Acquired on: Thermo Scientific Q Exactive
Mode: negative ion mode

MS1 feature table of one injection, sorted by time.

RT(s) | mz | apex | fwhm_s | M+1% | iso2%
520 | 78.919 | 3.6e4 | 10 | - | -
520 | 167.107 | 3.5e4 | 40 | - | -
521 | 118.066 | 3.2e5 | 14 | - | -
521 | 390.144 | 3.2e5 | 11 | 24 | -
521 | 261.041 | 2.2e5 | 16 | 12 | 34
521 | 135.971 | 1.7e5 | 33 | - | -
521 | 204.080 | 1.5e5 | 13 | - | -
521 | 429.155 | 1.3e5 | 8 | - | -
521 | 159.066 | 1.0e5 | 40 | - | -
521 | 224.027 | 9.3e4 | 18 | - | -
521 | 577.204 | 8.0e4 | 10 | - | -
521 | 205.050 | 7.1e4 | 17 | - | -
521 | 155.071 | 6.6e4 | 28 | - | -
521 | 157.077 | 6.0e4 | 18 | - | -
521 | 136.862 | 5.6e4 | 21 | - | -
521 | 278.001 | 5.5e4 | 23 | - | -
521 | 213.015 | 5.4e4 | 31 | - | -
521 | 98.949 | 4.9e4 | 46 | - | -
521 | 472.147 | 4.7e4 | 8 | - | -
521 | 379.045 | 3.8e4 | 10 | - | -
521 | 215.093 | 3.5e4 | 18 | - | -
522 | 116.035 | 4.0e5 | 10 | - | -
522 | 329.151 | 3.9e5 | 11 | 17 | -
522 | 119.050 | 3.6e5 | 11 | - | -
522 | 445.092 | 3.4e5 | 11 | 20 | 37
522 | 222.030 | 2.9e5 | 18 | - | -
522 | 125.899 | 2.8e5 | 23 | - | -
522 | 368.162 | 2.7e5 | 10 | 16 | -
522 | 322.061 | 2.4e5 | 17 | 16 | -
522 | 248.054 | 2.1e5 | 20 | - | -
522 | 202.990 | 2.0e5 | 16 | - | -
522 | 141.070 | 1.4e5 | 17 | - | -
522 | 146.061 | 1.4e5 | 16 | - | -
522 | 391.125 | 1.3e5 | 11 | - | -
522 | 127.897 | 1.1e5 | 24 | - | -
522 | 262.049 | 1.0e5 | 18 | - | -
522 | 306.084 | 9.8e4 | 21 | - | -
522 | 114.936 | 8.9e4 | 20 | - | -
522 | 412.126 | 8.8e4 | 14 | - | -
522 | 280.050 | 8.5e4 | 20 | - | -
